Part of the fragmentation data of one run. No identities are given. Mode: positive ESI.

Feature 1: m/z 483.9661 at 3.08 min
70.066 7
84.046 11
84.082 13
86.098 12
101.072 7
110.072 6
129.104 100
130.052 33
130.108 8
136.078 9
141.104 8
147.079 27
169.100 12
200.143 8
216.139 5
226.160 10
231.128 5
240.138 12
260.166 6
375.722 5
384.237 6
425.757 6
439.756 12
440.259 6

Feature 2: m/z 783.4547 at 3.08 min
86.098 12
226.123 21
228.138 15
229.123 23
244.097 30
246.150 28
294.151 13
355.169 32
357.184 15
359.127 14
454.239 16
472.213 14
488.810 13
519.325 26
549.658 47
549.992 39
550.325 22
582.681 25
583.015 25
583.351 15
632.905 17
646.901 67
647.403 48
647.904 20
701.406 22
701.740 22
702.073 16
739.753 33
740.086 33
740.420 20
759.459 20
759.961 16
777.446 23
777.780 29
778.114 24
783.455 100

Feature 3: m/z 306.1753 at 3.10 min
70.067 6
84.046 5
103.056 16
112.089 7
120.083 100
121.086 10
157.111 6
185.107 5
228.106 4
245.134 4
287.156 18

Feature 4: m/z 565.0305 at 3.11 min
70.067 27
84.082 20
86.098 52
110.073 56
129.105 73
131.120 24
136.078 81
156.079 100
165.058 28
182.085 52
193.101 19
197.132 22
215.143 80
217.087 14
225.128 17
226.124 15
239.107 27
239.155 26
240.140 40
242.155 21
243.141 17
269.131 15
307.669 13
343.204 21
356.163 25
373.184 35
444.255 14
453.218 22
470.244 24
472.249 13
483.230 13
484.216 24
492.754 27
493.255 17
501.243 15
555.291 15

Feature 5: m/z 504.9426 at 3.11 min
70.067 11
84.046 15
84.082 26
86.098 28
101.073 11
110.073 8
115.089 9
120.083 20
123.046 6
129.069 7
129.105 100
130.052 24
130.107 7
132.105 5
136.078 42
147.079 32
152.146 7
165.058 17
173.133 6
182.084 17
186.128 5
197.169 7
217.139 6
219.137 6
226.124 9
239.156 15
242.192 8
247.115 5
256.180 5
257.202 6
260.165 10
343.216 8
355.178 7
390.171 6
411.232 6
483.314 10

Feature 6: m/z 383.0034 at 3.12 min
70.067 24
84.046 20
84.082 52
86.097 20
110.073 16
112.090 8
115.088 15
116.073 22
120.082 24
129.105 100
130.055 14
130.065 13
130.090 10
136.078 37
138.132 8
144.069 33
147.114 13
162.078 11
167.086 34
181.102 12
183.153 9
185.108 9
199.111 11
205.137 8
211.150 9
217.138 14
224.074 17
225.174 12
229.107 13
231.128 9
242.196 8
244.170 31
253.170 54
254.174 10
257.102 9
270.196 17

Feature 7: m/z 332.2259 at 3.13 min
86.098 100
87.100 6
125.109 5
128.109 4
132.104 90
133.109 4
142.068 5
155.121 9
159.095 10
170.064 13
173.132 83
174.134 7
183.117 8
201.128 20
219.139 67
220.142 5

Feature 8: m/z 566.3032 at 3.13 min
70.067 26
84.046 13
84.083 32
86.098 49
110.073 54
115.089 18
120.083 16
129.104 100
131.121 13
136.079 70
156.080 82
165.058 17
182.086 33
184.137 12
197.134 29
198.129 18
203.106 14
211.149 33
215.144 31
216.103 16
216.139 15
226.123 34
229.160 43
239.109 20
239.152 22
240.140 35
242.155 20
257.164 14
343.208 16
356.163 17
373.182 25
470.245 15
484.216 15
492.754 20
493.257 13
530.307 13

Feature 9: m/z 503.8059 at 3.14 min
70.067 9
84.046 8
84.082 27
86.098 21
110.073 6
112.088 4
115.089 6
120.083 14
129.105 100
130.051 5
130.107 7
136.079 33
147.079 6
152.147 5
157.136 11
165.058 12
173.132 5
182.085 11
183.154 7
197.170 4
199.184 5
211.153 5
226.123 7
233.134 12
239.156 5
240.138 5
241.137 5
242.191 6
253.172 16
257.201 7
261.130 6
270.196 8
341.276 4
383.284 7
454.323 7
502.238 21

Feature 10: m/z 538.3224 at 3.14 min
84.046 11
84.083 10
86.098 22
101.073 8
110.074 4
129.105 100
130.052 50
130.107 7
136.078 41
141.105 6
147.079 61
148.082 4
169.101 9
200.144 24
207.118 15
235.113 6
240.140 13
260.167 16
339.210 5
363.210 6
384.238 4
439.760 6
472.780 4
495.314 7
503.806 8
504.305 5

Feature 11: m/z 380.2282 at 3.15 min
86.098 29
119.052 8
136.079 100
137.063 32
147.047 9
157.137 19
179.075 63
180.078 6
185.133 4
196.102 92
197.105 9
207.118 6
267.141 13

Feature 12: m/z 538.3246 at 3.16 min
84.046 12
84.083 9
86.099 19
101.073 8
129.105 100
130.053 51
130.108 7
136.079 38
137.082 4
141.105 5
147.080 59
169.101 8
200.145 24
207.118 14
235.114 6
240.141 13
243.141 4
260.167 15
339.212 5
363.213 5
439.762 7
472.783 5
495.316 8
503.806 7
504.307 5

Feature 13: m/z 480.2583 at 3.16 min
70.067 11
84.046 9
84.083 14
86.098 33
87.057 10
110.074 25
116.074 11
120.084 9
129.105 75
136.079 77
137.063 12
137.082 8
143.121 100
144.124 7
146.121 25
169.138 9
171.117 25
179.075 24
181.102 10
191.086 7
196.101 26
197.132 8
199.112 13
216.071 33
226.126 8
226.161 18
227.108 16
231.129 29
233.099 9
240.140 9
250.124 10
251.110 25
276.094 35
293.121 17
310.149 10
407.239 7

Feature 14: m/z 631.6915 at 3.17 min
70.067 12
84.083 5
86.098 7
129.105 50
130.053 7
136.079 53
137.082 5
141.106 7
147.080 10
169.101 9
183.154 19
200.145 13
211.150 24
233.135 100
234.137 16
240.141 11
261.130 77
262.134 13
299.146 9
315.174 7
327.144 6
374.218 7
424.198 37
425.202 10
448.764 19
449.265 8
495.237 16
495.316 5
496.241 4
506.953 7
507.289 6
558.316 6
593.661 6
593.997 8
623.337 8
631.692 10

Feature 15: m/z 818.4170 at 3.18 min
120.084 6
169.138 17
197.134 19
217.140 15
221.135 4
245.135 20
249.117 19
326.181 32
327.183 5
328.176 5
346.186 13
396.188 9
423.236 7
457.221 6
475.233 14
476.235 4
493.244 86
494.247 23
495.249 4
542.313 5
570.308 8
622.290 14
623.293 5
671.359 8
800.405 4
818.417 100

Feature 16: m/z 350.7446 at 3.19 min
70.068 16
84.047 12
84.083 40
86.099 34
112.089 7
115.089 13
119.051 4
120.084 9
129.105 100
130.109 7
136.079 40
138.131 9
146.121 10
166.092 5
181.102 4
181.137 4
183.153 11
185.108 13
193.138 11
197.134 5
205.138 4
210.167 8
211.150 8
225.178 19
242.197 7
253.173 78
254.175 10
257.136 6
270.200 24
292.175 6

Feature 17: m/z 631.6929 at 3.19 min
70.067 15
84.082 8
86.099 12
110.074 9
120.084 10
129.106 64
130.053 8
136.079 56
141.106 9
147.080 10
169.102 11
183.155 25
200.145 10
207.127 9
211.150 28
233.135 100
234.138 17
235.122 7
240.141 13
261.131 83
262.135 11
299.147 9
315.176 8
327.144 6
363.214 6
374.218 8
424.200 31
425.202 11
448.764 18
449.264 10
495.240 14
495.317 7
496.242 6
506.955 7
623.340 7
631.694 9

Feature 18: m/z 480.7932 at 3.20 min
70.067 7
84.046 13
84.083 7
86.099 16
101.074 8
102.057 6
110.074 20
119.052 7
120.084 10
129.069 4
129.105 40
130.053 22
136.079 100
137.082 11
146.121 25
147.048 8
147.080 9
157.065 4
169.138 19
181.066 10
181.102 18
197.134 15
199.077 7
215.145 4
217.088 29
217.140 19
226.125 4
235.125 6
239.157 9
240.141 11
242.157 4
245.084 18
245.136 9
268.174 10
292.138 10
413.286 7

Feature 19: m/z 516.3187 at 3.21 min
84.047 12
86.099 16
101.074 15
116.074 46
129.069 8
132.105 22
143.085 9
152.111 8
161.097 9
184.139 13
197.134 51
198.137 6
225.130 5
226.126 6
229.162 100
230.165 14
240.105 10
242.157 92
243.142 73
244.143 11
254.121 17
257.157 33
258.160 5
260.168 27
272.132 12
354.177 5
368.193 8
385.220 23
386.210 8
403.231 6

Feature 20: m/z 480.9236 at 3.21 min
70.067 16
84.046 20
84.083 16
86.099 22
101.074 11
102.057 13
110.074 41
119.052 8
120.084 21
129.069 8
129.106 76
130.053 39
136.079 100
137.083 10
146.121 25
147.080 13
169.138 16
171.117 8
172.066 8
176.123 8
181.066 20
181.101 16
183.153 9
197.134 17
199.077 10
215.145 12
217.088 51
217.140 37
226.128 8
226.162 8
235.127 12
240.140 11
244.136 10
245.084 30
245.136 13
268.175 8

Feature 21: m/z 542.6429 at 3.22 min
70.067 19
84.047 46
84.083 29
86.099 86
101.074 41
110.074 40
115.090 22
116.074 26
129.106 100
131.121 42
132.105 69
136.080 27
173.133 29
197.134 25
199.077 16
214.161 25
217.140 51
219.140 63
226.126 44
231.130 18
235.125 16
242.157 48
244.137 25
245.136 34
251.161 17
316.176 29
340.197 25
357.189 17
357.225 20
476.289 31
476.791 18
490.286 17
494.287 26
494.318 17
519.332 17
525.807 27

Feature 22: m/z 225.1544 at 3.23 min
70.067 23
86.099 12
91.057 6
103.057 19
112.090 15
120.084 100
121.069 9
121.087 8
180.106 7
185.109 6
194.124 6
200.113 6

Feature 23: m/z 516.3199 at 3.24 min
84.046 14
86.099 20
101.074 15
116.074 54
120.085 4
129.069 8
129.106 10
132.105 20
136.080 5
143.085 10
152.111 9
161.097 11
184.139 12
196.150 5
197.135 52
198.134 7
225.131 5
226.126 10
229.162 100
230.165 14
240.105 10
242.158 90
243.142 66
244.144 11
254.122 18
257.158 31
258.160 4
260.169 22
272.133 13
354.177 5
368.195 9
385.221 20
386.211 7

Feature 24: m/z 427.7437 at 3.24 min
84.047 14
86.099 11
91.056 4
101.073 6
110.074 7
112.090 13
115.090 8
119.052 10
120.084 42
121.087 5
129.105 7
132.106 14
136.079 100
137.083 9
140.086 7
157.113 34
174.140 7
181.103 4
197.134 11
201.130 4
226.126 6
231.121 5
240.153 26
241.155 5
242.158 9
243.144 7
257.181 31
268.149 16
285.176 52
286.180 8
387.227 11
404.253 71
405.258 16

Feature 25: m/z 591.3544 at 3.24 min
84.047 39
86.099 63
110.075 58
115.090 33
116.074 68
129.106 46
166.092 33
198.131 32
212.099 28
226.126 91
228.140 35
229.126 29
230.122 29
231.131 75
251.163 42
258.118 35
294.156 30
351.243 29
355.173 92
382.268 29
422.278 43
431.944 53
454.244 33
463.961 30
464.296 28
488.818 41
489.317 31
491.336 37
506.982 45
519.331 100
520.336 31
549.664 90
549.998 91
550.333 52
582.686 30
583.023 30

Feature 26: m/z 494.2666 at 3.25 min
84.047 5
84.083 7
86.099 6
91.057 5
101.074 4
115.090 5
119.053 8
120.083 7
129.106 33
136.079 100
137.064 5
137.082 10
147.048 10
179.076 7
181.103 12
196.103 8
198.129 5
226.126 12
239.158 5
240.142 8
247.116 4
292.140 7
306.153 5
307.138 5
404.195 10
404.244 5
421.224 8

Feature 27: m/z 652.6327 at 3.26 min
70.068 19
84.047 13
105.069 13
115.090 13
129.106 46
130.054 94
147.081 100
169.139 27
183.155 17
197.135 18
198.131 20
216.105 38
216.141 34
226.127 50
233.136 14
243.153 10
303.141 16
337.200 12
354.226 34
357.229 11
370.731 19
425.266 27
431.240 12
480.237 16
497.264 15
512.301 14
524.337 20
530.312 37
531.314 11
621.393 10
627.368 14
628.310 9
632.395 18
632.899 16
643.399 40
644.403 16

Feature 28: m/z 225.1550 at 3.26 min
70.067 27
86.100 12
91.056 7
98.062 5
103.057 20
112.090 14
120.084 100
121.068 9
121.087 10
180.108 4
185.110 6
194.125 5
200.115 5

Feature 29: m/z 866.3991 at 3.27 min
136.080 16
185.098 5
205.104 7
224.111 4
242.122 10
285.166 8
313.162 30
314.164 5
350.147 7
499.242 6
517.259 100
518.262 29
519.264 5
634.305 4
662.302 18
663.304 7
680.328 11
681.331 5
866.399 16

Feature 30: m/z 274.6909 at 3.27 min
70.068 23
86.099 100
87.102 5
95.063 7
97.079 7
98.062 7
112.090 37
115.090 18
116.074 13
120.085 44
130.102 7
138.068 5
140.085 7
156.118 13
158.097 23
165.146 5
166.091 9
175.125 96
176.127 6
180.155 6
183.154 5
185.110 25
194.125 15
211.150 10
217.145 7
225.179 7
229.159 8
236.147 5
242.137 7
246.120 10
253.173 60
259.162 7
262.166 12
263.149 17
270.203 6
271.186 16

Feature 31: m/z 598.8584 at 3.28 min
70.068 15
84.047 18
84.083 17
86.099 17
102.058 10
110.074 70
115.091 11
120.084 14
129.106 100
130.054 55
136.080 33
147.081 37
148.065 9
166.066 10
169.139 13
173.134 9
183.155 15
197.136 11
198.132 14
207.131 12
211.152 9
216.142 36
226.126 39
233.137 12
235.126 19
240.142 11
247.116 18
269.169 17
297.204 10
315.214 25
354.223 15
369.262 10
425.267 18
428.302 17
524.335 11
525.349 9

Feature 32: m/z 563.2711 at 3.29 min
120.085 100
121.088 9
136.080 83
137.083 8
182.088 16
207.120 74
208.123 10
235.116 30
236.119 4
283.155 12
329.162 36
330.165 8

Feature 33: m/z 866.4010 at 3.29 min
136.080 17
185.099 5
205.105 8
224.111 5
242.123 11
285.166 9
313.163 33
314.166 5
350.148 8
499.243 6
517.260 100
518.263 30
519.266 5
634.307 4
662.303 18
663.307 6
680.329 11
681.332 5
866.401 14

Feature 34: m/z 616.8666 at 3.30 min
70.068 16
84.047 17
84.083 15
86.099 13
101.074 16
129.106 100
136.080 10
169.139 22
183.156 20
197.136 16
198.131 22
200.110 45
201.094 38
201.128 11
211.153 14
216.142 57
218.121 17
226.127 43
229.127 19
233.137 12
256.175 13
297.203 23
315.215 43
354.227 28
356.206 11
369.263 18
400.308 10
425.268 27
428.303 33
480.240 13
497.265 19
524.338 25
524.848 11
525.351 18
574.384 17
600.313 11

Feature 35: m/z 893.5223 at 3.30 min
105.069 5
129.106 16
198.132 5
200.110 6
201.094 7
216.106 20
216.142 16
218.122 8
226.127 16
233.137 5
303.141 8
337.200 5
354.227 22
425.267 12
428.268 6
431.242 8
512.303 6
524.339 14
530.313 23
531.316 6
621.396 5
623.394 6
632.399 30
632.900 22
633.401 9
643.401 28
644.404 9
658.351 7
667.935 7
668.439 5
681.934 32
682.435 25
682.936 10
839.530 23
840.533 11
893.522 100

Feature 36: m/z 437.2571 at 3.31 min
119.053 5
136.080 100
137.084 9
146.122 8
147.049 6
181.104 24
197.136 9
202.094 5
256.176 15
257.161 7
258.086 4

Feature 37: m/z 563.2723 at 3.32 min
110.075 4
120.085 100
121.088 11
129.107 7
136.080 87
137.084 9
173.136 5
182.088 15
207.121 68
208.124 9
235.117 23
283.155 11
329.163 32
330.167 7

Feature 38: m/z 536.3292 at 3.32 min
70.068 11
84.047 14
84.083 15
86.099 55
102.058 9
110.075 21
120.085 61
129.107 100
130.055 8
131.122 83
132.106 16
136.081 94
137.083 9
148.066 9
159.098 21
166.093 10
169.139 11
173.135 10
197.136 14
208.105 25
214.163 14
216.143 13
217.142 9
225.132 30
226.131 11
226.164 17
239.160 14
240.143 9
242.159 75
243.161 11
246.134 12
247.119 18
260.151 10
264.143 13
295.177 32
405.229 20

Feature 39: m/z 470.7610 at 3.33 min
70.068 6
84.047 8
86.099 10
101.075 4
110.075 10
116.075 4
119.054 5
129.106 7
130.055 15
131.123 9
136.081 100
137.084 10
147.081 11
165.062 6
182.088 8
183.120 6
183.156 32
211.152 13
225.132 4
231.133 8
235.153 13
242.159 11
247.117 4
268.176 14
287.148 6
293.124 4
299.152 20
300.155 6
327.148 8
351.217 9
369.227 5

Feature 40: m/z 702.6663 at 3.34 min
70.068 14
84.048 12
86.100 10
115.091 9
129.107 27
130.054 89
147.082 100
169.140 12
173.135 74
183.156 15
198.131 15
201.131 31
216.106 16
216.142 13
226.127 45
233.137 10
337.201 9
354.228 35
356.207 10
357.226 11
425.269 28
470.795 12
480.240 12
497.267 10
503.266 12
524.340 23
530.314 9
621.396 10
628.313 10
631.366 12
643.401 12

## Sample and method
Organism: Mus musculus
Mass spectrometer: impact
This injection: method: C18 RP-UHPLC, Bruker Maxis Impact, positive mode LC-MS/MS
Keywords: GNPS, Metabolomics, mus musculus
Accession: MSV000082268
